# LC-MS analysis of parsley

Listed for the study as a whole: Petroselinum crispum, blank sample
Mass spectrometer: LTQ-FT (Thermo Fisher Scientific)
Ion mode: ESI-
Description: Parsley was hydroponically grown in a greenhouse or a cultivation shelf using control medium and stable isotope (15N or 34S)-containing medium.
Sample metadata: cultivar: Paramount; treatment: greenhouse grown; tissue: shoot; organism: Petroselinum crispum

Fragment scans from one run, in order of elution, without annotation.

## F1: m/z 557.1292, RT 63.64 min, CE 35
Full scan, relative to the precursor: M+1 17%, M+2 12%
534.9548 2
513.1241 100
511.4168 1
471.2164 4
349.1258 2

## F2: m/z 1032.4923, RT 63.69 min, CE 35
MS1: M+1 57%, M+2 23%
1014.4154 81
1013.7882 13
1002.7936 3
998.3566 2
996.4225 24
978.1633 9
970.4668 80
952.5266 8
951.9250 4
903.4094 21
759.1272 7
723.3518 3
697.4263 6
690.0046 3
638.9677 3
584.3300 2
374.3292 3
306.1174 100

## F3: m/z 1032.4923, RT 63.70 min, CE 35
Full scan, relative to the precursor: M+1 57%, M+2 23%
1015.3860 98
1014.3091 15
997.2543 40
979.2053 8
971.2302 66
953.4014 13
952.2981 10
919.6080 5
904.9075 4
904.2311 27
868.4415 16
760.3468 4
754.1771 6
724.2305 4
716.0794 5
374.1790 4
307.2153 18
306.0581 100

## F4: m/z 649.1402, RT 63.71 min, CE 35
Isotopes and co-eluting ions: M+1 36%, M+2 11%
631.1854 1
630.3789 2
607.3386 3
605.1706 100
602.9825 2
589.3015 2
587.5702 3
545.6889 1
313.0160 2

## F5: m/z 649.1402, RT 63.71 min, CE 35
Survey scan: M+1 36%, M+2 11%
632.5838 13
631.3021 3
619.2776 2
613.5550 7
606.2408 100
605.5212 25
604.2598 9
603.2024 4
602.3223 4
590.5065 3
582.0174 4
570.3310 5
530.9495 4
474.1677 2
432.2454 2
315.1119 2
299.9169 3
284.1766 2

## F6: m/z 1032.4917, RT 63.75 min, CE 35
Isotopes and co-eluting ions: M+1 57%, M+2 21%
1014.3961 83
996.4980 30
987.7997 5
978.3660 5
970.4431 35
952.0383 5
946.3839 3
922.9581 5
903.2806 14
888.7092 2
867.5659 5
841.5044 3
697.2706 3
638.8763 3
374.1394 9
330.2847 5
306.0119 100
288.2027 2

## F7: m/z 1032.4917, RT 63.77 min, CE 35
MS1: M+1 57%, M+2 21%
1015.2827 83
997.4214 52
989.2537 14
971.3154 68
953.6035 11
904.5464 4
903.8118 19
873.2833 5
870.1392 9
760.1301 7
741.7961 12
723.3676 4
698.6766 6
697.4479 5
443.4009 6
374.1187 4
307.1431 55
306.1240 100

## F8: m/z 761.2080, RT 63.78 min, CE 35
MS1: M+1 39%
743.3889 4
742.7275 2
717.1961 24
714.5403 2
699.1808 2
658.8975 4
655.2698 17
617.1313 25
615.0884 100
573.2332 43
571.1689 63
509.1379 11
471.0309 3
469.2513 16
453.1968 5
451.3380 4
427.1613 32
409.2474 12

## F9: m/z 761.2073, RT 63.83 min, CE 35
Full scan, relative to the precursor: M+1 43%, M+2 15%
717.1516 28
715.8063 3
699.3090 3
659.1349 6
655.2181 25
617.1094 32
615.1818 100
573.1987 57
571.1463 70
509.2208 11
495.2353 4
471.0931 7
469.2601 12
453.1995 11
451.1917 6
427.2540 54
409.1242 13
307.1295 2

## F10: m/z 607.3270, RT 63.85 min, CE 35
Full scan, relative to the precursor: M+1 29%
571.2706 2
565.2033 17
564.5154 3
563.2670 3
560.3457 21
547.2057 10
546.2601 2
487.4178 3
475.1172 6
340.3355 100
311.2861 2
271.1268 11
270.1097 12
269.1248 7
266.0792 37
219.1291 11
201.1479 2
183.0936 3

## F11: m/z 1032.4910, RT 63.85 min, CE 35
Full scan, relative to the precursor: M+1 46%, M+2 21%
1015.4644 88
997.4026 26
989.7148 8
988.9155 36
986.7770 10
985.5881 8
971.4326 59
970.7629 23
958.4033 9
953.3806 8
917.3391 6
904.3849 5
842.4240 12
780.9349 8
728.2347 5
307.1029 36
306.1230 100
292.1049 7

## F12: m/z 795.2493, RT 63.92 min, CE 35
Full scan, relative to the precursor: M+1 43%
777.2110 1
751.8688 1
751.2457 100
730.9708 4
499.2990 1

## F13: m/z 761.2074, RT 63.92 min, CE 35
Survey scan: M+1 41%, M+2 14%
717.1714 17
699.2003 5
659.2440 7
655.2119 26
617.0618 34
615.1153 100
573.1622 74
571.1568 69
535.3411 3
509.2568 15
471.1879 4
469.1816 16
453.2559 10
451.0671 8
427.1910 49
425.2349 3
409.2043 11
307.2061 4

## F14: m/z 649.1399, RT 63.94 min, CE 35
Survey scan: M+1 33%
636.4041 2
632.4714 11
631.6169 6
629.4543 2
626.5538 4
624.8400 2
608.1074 2
606.1359 100
604.5469 6
603.7588 7
596.3026 2
595.3568 6
563.5919 6
529.3630 4
488.2878 2
459.5234 2
453.3443 2
411.3646 3

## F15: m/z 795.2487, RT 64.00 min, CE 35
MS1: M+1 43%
772.8262 2
751.4195 100
750.7936 16
748.4636 1
730.9790 3
558.1683 1

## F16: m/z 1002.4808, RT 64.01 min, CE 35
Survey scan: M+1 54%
984.2585 22
966.1323 1
940.4797 12
933.1798 1
306.0698 100
288.0539 2

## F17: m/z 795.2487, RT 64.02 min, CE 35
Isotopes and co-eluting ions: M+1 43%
778.3969 7
777.4762 8
773.7136 3
764.7228 3
752.4371 100
751.8019 50
732.2526 2
662.0492 2
661.3364 2
649.6465 3
648.2183 4
620.5587 2
603.5635 2
587.2010 2
580.2444 2
564.2071 2
545.2994 3
458.5196 4

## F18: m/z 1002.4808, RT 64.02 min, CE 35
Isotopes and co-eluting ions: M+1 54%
988.7067 1
985.1548 11
981.1180 3
978.0867 1
971.4603 1
970.8439 2
959.3768 1
957.4666 2
941.4244 10
940.7960 4
936.0123 2
923.4904 4
916.4648 2
906.1390 1
874.2236 3
587.4770 3
307.1464 24
306.1894 100

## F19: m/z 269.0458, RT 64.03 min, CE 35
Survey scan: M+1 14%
251.2252 8
241.0959 4
227.0840 18
226.0249 6
225.0427 100
223.0448 7
213.0212 2
201.0119 18
197.0953 9
196.0658 4
183.0754 16
181.0577 8
169.0570 3
159.0162 4
151.0101 12
149.0549 28
117.0313 3
106.9974 2

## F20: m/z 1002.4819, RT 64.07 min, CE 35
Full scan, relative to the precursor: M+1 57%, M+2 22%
984.2435 22
940.4680 8
922.3513 1
306.1504 100
287.9395 4

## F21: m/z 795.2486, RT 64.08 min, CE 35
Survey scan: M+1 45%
777.5469 2
751.2502 100
749.7818 2
730.9932 2
563.1680 2

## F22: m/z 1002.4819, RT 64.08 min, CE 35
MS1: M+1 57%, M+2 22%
985.1993 20
984.5496 7
971.2866 2
966.9360 4
959.8083 2
956.6643 2
949.0181 2
941.5713 10
916.3468 1
895.4814 2
827.6450 3
700.7407 2
617.3281 1
616.2390 1
517.4051 1
307.1756 26
306.0472 100
288.1655 2

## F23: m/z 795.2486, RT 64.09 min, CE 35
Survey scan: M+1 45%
752.3166 100
736.2966 2
691.2386 2
677.5450 1
662.3012 1
661.4038 1
571.5737 1
564.5020 2
503.9831 1
465.1715 3

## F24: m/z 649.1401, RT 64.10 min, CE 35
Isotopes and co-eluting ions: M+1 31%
639.6661 2
631.3437 3
630.5106 2
629.8450 5
627.0327 1
605.2087 100
603.6110 2
602.5436 1
590.5989 1
589.2418 1
588.5536 3
587.2651 1
501.2273 1
248.1932 1

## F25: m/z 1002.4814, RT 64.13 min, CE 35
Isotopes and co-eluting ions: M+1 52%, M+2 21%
984.2412 18
940.4049 7
695.2969 2
306.0465 100
288.1013 4

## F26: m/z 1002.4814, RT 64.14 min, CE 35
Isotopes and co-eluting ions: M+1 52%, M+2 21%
985.1396 24
971.3940 1
959.3828 3
956.8157 1
941.4449 9
907.4153 1
889.9841 7
886.8073 2
880.7445 1
874.2256 2
797.0822 1
773.5316 1
635.3604 1
587.2656 2
307.1422 32
306.0894 100
289.0547 3
288.1699 5

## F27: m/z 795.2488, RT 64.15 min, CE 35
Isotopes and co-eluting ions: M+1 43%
786.7928 2
778.3233 1
774.8325 1
752.2120 100
736.0573 3
707.7782 2
564.6162 3
359.8391 2

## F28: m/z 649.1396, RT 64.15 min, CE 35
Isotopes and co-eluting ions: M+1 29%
631.2350 3
629.9744 5
613.2647 1
612.2828 2
607.2977 1
606.3385 2
605.2206 100
603.1495 2
602.3611 2
588.2778 2
543.2266 1
472.3385 1
435.4183 2

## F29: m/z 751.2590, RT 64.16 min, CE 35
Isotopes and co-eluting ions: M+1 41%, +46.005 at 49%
733.5191 1
728.7710 2
706.6083 1
705.9446 1
704.9908 2
619.2610 42
617.2510 2
605.0053 1
601.2487 4
587.2943 2
563.1712 7
545.1456 17
443.0801 5
311.0362 4
269.1024 100
268.2392 6

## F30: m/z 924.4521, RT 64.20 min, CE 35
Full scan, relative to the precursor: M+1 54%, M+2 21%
906.3713 80
880.4681 18
863.5308 6
837.3747 100
819.4004 56
793.4500 12
762.4255 3
710.4285 3
692.3878 5
674.3698 3
587.2044 7
561.2778 10
544.3668 5
543.2717 20
351.2033 3
325.2479 39
308.2476 9
307.1251 6

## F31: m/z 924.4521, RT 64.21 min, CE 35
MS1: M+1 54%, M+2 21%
907.3741 82
906.6335 23
881.5062 29
864.5234 8
838.4179 100
837.3234 20
820.5083 56
819.5129 16
794.3463 9
588.2531 5
587.2750 6
562.3178 8
561.1781 5
544.3170 15
543.3182 11
326.2322 18
325.1995 36
308.2606 11

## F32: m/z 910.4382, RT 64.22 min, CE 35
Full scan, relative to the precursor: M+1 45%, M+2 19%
892.2869 5
866.4023 11
823.3647 9
795.3320 100
708.4636 3
563.3418 3
476.2534 7
458.2767 13
311.1991 1

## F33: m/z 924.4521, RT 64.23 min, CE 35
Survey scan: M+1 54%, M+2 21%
908.2530 99
882.4675 24
865.2346 11
839.3931 100
838.6246 23
821.3782 57
820.6271 15
795.4993 9
694.2441 6
563.2556 5
562.3350 6
545.3049 11
544.3448 6
327.1645 11
326.2753 15
325.2289 21
309.2345 7
308.2095 5

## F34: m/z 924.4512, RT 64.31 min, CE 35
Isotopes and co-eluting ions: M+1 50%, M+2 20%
906.3815 72
880.4095 20
863.3251 8
837.3959 100
819.3527 61
805.3758 4
793.3425 8
776.3598 3
710.3737 4
692.2543 5
674.2672 5
587.3360 6
561.2987 11
544.3841 6
543.2564 19
325.1988 35
308.2843 8
307.2521 5

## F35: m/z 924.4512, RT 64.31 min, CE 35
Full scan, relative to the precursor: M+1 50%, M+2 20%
907.3819 70
906.5778 30
881.5013 19
880.5386 8
864.3958 9
838.4124 100
837.2941 36
820.3794 65
819.3501 22
794.3618 12
562.3790 6
561.3404 9
544.3751 14
543.2900 15
326.3039 18
325.2097 40
308.1944 12
307.1643 6

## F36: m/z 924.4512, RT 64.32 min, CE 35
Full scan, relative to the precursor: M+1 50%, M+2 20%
908.4174 82
907.6462 18
882.4458 25
865.4802 10
839.3947 100
838.5067 19
837.6057 5
821.4572 55
820.6467 15
795.5526 8
563.2465 5
562.3511 4
545.3125 12
544.3986 8
327.1830 14
326.1675 16
325.2621 20
308.1866 6

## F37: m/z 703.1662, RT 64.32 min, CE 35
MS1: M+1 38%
659.0836 100
617.0506 4
615.2885 3
451.2407 8

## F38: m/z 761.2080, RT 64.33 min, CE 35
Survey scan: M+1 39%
729.1917 3
717.2416 24
699.0541 6
659.1237 4
655.2784 32
617.1277 47
615.1163 100
573.2548 89
571.1440 80
509.2716 16
491.2028 4
471.1141 3
469.1769 16
453.1813 15
451.2623 10
427.2180 49
425.3314 3
409.2861 15

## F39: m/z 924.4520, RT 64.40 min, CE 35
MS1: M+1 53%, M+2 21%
906.3155 75
880.5143 19
863.3864 8
837.3631 100
819.3380 64
793.4070 9
762.3644 4
710.3806 4
692.2913 6
674.2831 6
587.3834 8
561.2253 12
544.3278 5
543.2371 17
351.3266 4
325.2319 44
308.1614 9
307.1242 6

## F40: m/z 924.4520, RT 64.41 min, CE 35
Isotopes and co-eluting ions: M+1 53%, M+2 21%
907.3712 87
906.5006 22
881.5094 24
880.4187 6
864.4527 9
838.5110 100
837.4776 34
820.4143 66
819.3273 14
794.4881 17
562.4081 8
561.2726 7
544.2375 16
543.2544 11
326.2110 18
325.2072 38
308.2148 10
307.0781 5

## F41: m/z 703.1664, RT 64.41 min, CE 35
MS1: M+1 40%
659.0580 100
617.1637 6
615.1972 3
451.1353 8

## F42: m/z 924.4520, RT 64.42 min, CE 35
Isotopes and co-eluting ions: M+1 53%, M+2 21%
908.3946 100
882.3073 32
865.5087 9
839.5500 92
838.8818 29
821.4426 59
820.6441 11
795.4861 10
694.3308 6
676.5520 6
589.2609 8
563.3877 6
562.2607 6
545.4147 17
543.2102 6
327.2020 22
326.2345 16
325.2036 19

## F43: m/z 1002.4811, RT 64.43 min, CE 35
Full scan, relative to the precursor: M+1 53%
986.2780 33
981.5913 10
967.8938 3
959.6897 7
957.5449 3
942.3832 12
941.1390 2
895.8668 6
886.2563 5
840.5438 5
768.7606 9
588.2290 7
564.5281 4
308.1152 49
307.0188 34
306.1531 100
289.1699 3
288.2039 17

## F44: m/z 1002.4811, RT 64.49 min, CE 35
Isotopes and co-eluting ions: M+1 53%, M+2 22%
984.2656 14
958.3062 1
940.6333 4
695.4402 2
306.1363 100
288.1088 3

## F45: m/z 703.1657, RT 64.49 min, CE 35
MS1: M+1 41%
659.0677 100
617.0822 5
615.3052 2
451.1479 7

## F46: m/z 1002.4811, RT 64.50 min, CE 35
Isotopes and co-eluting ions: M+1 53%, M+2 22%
985.4301 36
984.3844 8
959.1902 2
941.4587 11
929.4695 1
928.4999 1
874.4867 1
809.6412 2
764.9128 2
742.2694 3
695.3916 1
683.0480 2
673.1357 2
569.2920 2
545.2998 3
323.3149 4
307.2262 35
306.0915 100

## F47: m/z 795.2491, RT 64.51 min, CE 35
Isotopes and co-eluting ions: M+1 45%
777.4150 2
772.9931 4
753.0524 2
751.2558 100
749.3391 5
733.4484 1
731.0660 13
730.4072 2
709.5067 2
697.2051 2
656.0533 2
646.6573 3
645.1503 2
619.1220 5
608.6299 1
601.3220 2
545.0213 3
261.2196 2

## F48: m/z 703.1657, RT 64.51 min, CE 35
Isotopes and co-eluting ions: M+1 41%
681.3835 1
660.1629 100
659.0860 48
657.7063 2
627.3167 1
617.8657 6
616.2855 3
615.2304 3
452.1929 2
451.1106 4

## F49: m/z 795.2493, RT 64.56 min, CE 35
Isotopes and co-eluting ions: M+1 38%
776.9022 8
757.0225 2
751.2084 100
748.8069 7
735.3356 3
733.6999 2
730.9252 21
705.7141 2
661.4219 4
651.4167 2
632.8904 2
610.4485 2
604.6339 2
597.3872 2
587.1868 6
563.2421 4
538.3357 2
487.0905 2

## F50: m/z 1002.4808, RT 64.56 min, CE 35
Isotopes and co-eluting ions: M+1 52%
984.3756 15
964.6591 2
940.4553 11
916.0776 4
904.1412 2
873.6615 3
840.0474 2
784.2955 2
782.6725 2
695.4288 3
689.2095 1
671.6307 1
662.9622 2
613.3159 2
580.1356 3
545.3973 3
306.1052 100
288.1814 4

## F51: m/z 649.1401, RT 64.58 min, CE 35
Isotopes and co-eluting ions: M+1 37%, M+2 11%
631.4428 3
630.2513 8
626.6241 1
626.0111 2
613.0894 2
606.1895 1
605.1922 100
595.4142 1
589.2081 2
587.3044 1
586.0770 2
577.5535 1
555.2614 1
485.0828 1

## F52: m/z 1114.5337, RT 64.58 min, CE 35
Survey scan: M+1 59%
1097.6541 3
1096.3762 91
1070.4186 24
1053.4568 9
1027.3589 100
1009.4344 66
983.5171 12
900.3694 4
854.3882 3
836.3351 7
810.4766 3
749.2567 8
731.1571 4
723.2404 7
706.3217 3
705.4064 10
640.3907 2
325.1947 9

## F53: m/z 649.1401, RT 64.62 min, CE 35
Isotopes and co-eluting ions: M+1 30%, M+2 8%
631.4610 3
630.1302 4
626.6385 2
625.5469 2
618.5932 1
612.9968 1
607.5375 2
605.1779 100
604.2676 4
589.1664 2
585.7827 3
443.2131 1

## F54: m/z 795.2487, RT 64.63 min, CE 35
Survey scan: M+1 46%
779.0172 2
777.1966 2
772.5960 2
760.8907 3
757.1179 5
751.2571 100
749.7065 3
748.3140 2
735.6279 3
731.0367 23
728.5464 3
709.4097 4
675.5266 3
605.3315 3
587.1754 3
539.3799 3
538.4736 2
322.3566 2

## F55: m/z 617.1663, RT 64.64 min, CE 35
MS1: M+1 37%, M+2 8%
573.2176 55
471.0814 7
453.0851 18
409.2878 100
408.6610 3
289.0806 3
217.1720 3
211.0532 2

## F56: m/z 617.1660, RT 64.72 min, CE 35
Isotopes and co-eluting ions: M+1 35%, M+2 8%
598.8148 1
573.2723 63
471.2065 4
453.1168 17
435.2441 1
409.2012 100
289.1567 4
275.1088 1
227.2714 1
211.2029 2
185.0939 1

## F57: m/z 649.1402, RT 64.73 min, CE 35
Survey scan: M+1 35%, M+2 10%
631.2179 3
630.4418 3
621.2870 3
612.3843 2
605.1819 100
603.2544 3
599.3465 1
595.3732 5
564.8880 1
472.0728 1
340.9721 2

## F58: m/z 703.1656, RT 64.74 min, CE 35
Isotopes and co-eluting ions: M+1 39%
661.1893 100
659.1707 1
619.1585 3
515.3688 1
453.2154 1

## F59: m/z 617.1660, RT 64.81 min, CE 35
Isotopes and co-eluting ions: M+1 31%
601.1188 1
598.9613 3
573.2153 62
571.3908 2
554.5720 2
473.1046 2
470.9763 6
453.2193 20
409.1396 100
319.1092 1
289.1367 7
229.1911 1
211.1655 9
210.1239 2

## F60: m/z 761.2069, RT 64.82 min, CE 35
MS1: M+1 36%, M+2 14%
743.4985 6
717.0858 14
658.9429 5
655.2899 19
654.5980 4
621.3748 10
617.1030 41
615.2187 100
573.1519 65
571.1682 57
509.2198 13
473.1575 5
471.1949 7
469.1249 7
453.1613 5
451.0817 6
427.2160 46
409.2678 16

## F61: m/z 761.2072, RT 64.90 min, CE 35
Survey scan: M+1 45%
743.4299 4
717.1540 17
699.0433 5
659.1957 8
655.2178 23
621.3286 7
617.1016 39
615.2560 100
573.2167 67
571.0775 57
509.3416 16
471.2772 6
469.2004 10
453.1171 10
451.2785 7
427.2064 43
409.1948 11
307.2408 5

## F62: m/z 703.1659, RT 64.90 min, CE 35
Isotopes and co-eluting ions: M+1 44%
659.0983 100
617.0396 3
615.0833 1
451.1786 9

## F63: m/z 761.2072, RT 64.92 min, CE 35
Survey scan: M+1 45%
743.2588 10
717.8755 15
700.2170 12
656.2399 22
655.4022 9
618.0831 48
617.1908 12
616.2253 100
615.2313 29
574.2155 59
573.3517 23
572.1876 54
571.1796 33
510.2313 10
452.1159 9
428.1599 42
427.2263 23
410.2860 8

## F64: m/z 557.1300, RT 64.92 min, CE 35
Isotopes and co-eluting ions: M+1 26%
539.2795 2
523.8701 1
513.1738 100
510.9229 2
471.2332 1
469.2966 2
399.1264 1
349.0682 2

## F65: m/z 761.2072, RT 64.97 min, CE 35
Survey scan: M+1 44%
717.1213 19
699.1479 10
659.0923 5
655.3466 25
617.0855 34
615.2249 100
597.2096 3
573.2019 63
571.2062 62
535.2178 3
509.2873 14
471.1414 7
469.2307 15
453.1888 8
451.1912 7
427.2332 50
409.1461 13
307.1545 3

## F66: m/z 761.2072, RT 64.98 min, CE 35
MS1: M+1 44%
718.2981 24
717.4825 14
656.2893 33
621.3278 12
618.1833 41
617.1301 10
616.2381 100
615.3869 40
574.2769 59
573.2613 20
572.2280 55
571.0551 35
510.2518 14
454.2696 11
428.3391 39
427.1909 31
410.2656 10
409.2598 14

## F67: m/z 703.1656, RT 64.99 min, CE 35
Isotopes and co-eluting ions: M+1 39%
685.2914 1
659.1550 100
658.4634 9
643.5308 1
617.0397 3
615.4066 3
605.3712 2
451.2666 6

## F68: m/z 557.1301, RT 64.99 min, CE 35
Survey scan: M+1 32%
539.2569 1
513.2140 100
510.8757 2
471.2719 3
349.1653 3
163.0449 2

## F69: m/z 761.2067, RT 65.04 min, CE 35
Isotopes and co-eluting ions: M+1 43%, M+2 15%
718.0560 30
660.1420 11
656.3448 29
618.1766 45
617.1476 12
616.1273 100
615.1953 33
574.1763 65
573.1020 17
572.1948 57
571.2391 32
510.2531 8
469.8215 8
452.2459 9
451.2613 8
428.2915 28
427.2833 30
410.2527 8

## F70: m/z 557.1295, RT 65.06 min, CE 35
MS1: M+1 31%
538.1813 3
521.1572 1
513.1268 100
471.2781 1
349.2565 3
163.0673 1

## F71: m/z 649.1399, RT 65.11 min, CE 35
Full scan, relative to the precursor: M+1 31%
631.4296 1
605.2636 100
588.8082 1

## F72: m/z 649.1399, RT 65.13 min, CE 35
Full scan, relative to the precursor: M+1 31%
636.1262 3
633.4885 2
618.3082 3
615.9727 1
607.1047 1
606.1588 100
605.0037 1
604.3131 7
591.1619 2
562.2239 3
551.3923 2
550.1618 2
480.9975 3
467.4146 2
448.8776 2
430.3265 1
328.2878 2
269.2320 1

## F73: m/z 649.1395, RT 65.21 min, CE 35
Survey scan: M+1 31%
605.1302 100

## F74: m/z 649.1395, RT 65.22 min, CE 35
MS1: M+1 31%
636.3116 1
634.0856 2
631.9467 11
631.1440 2
629.9525 1
629.3224 5
614.4301 2
607.3112 1
606.1302 100
605.1594 5
599.7498 2
590.5565 3
577.9538 2
561.9777 2
486.2720 3
434.1940 2
382.4545 3
345.1757 2
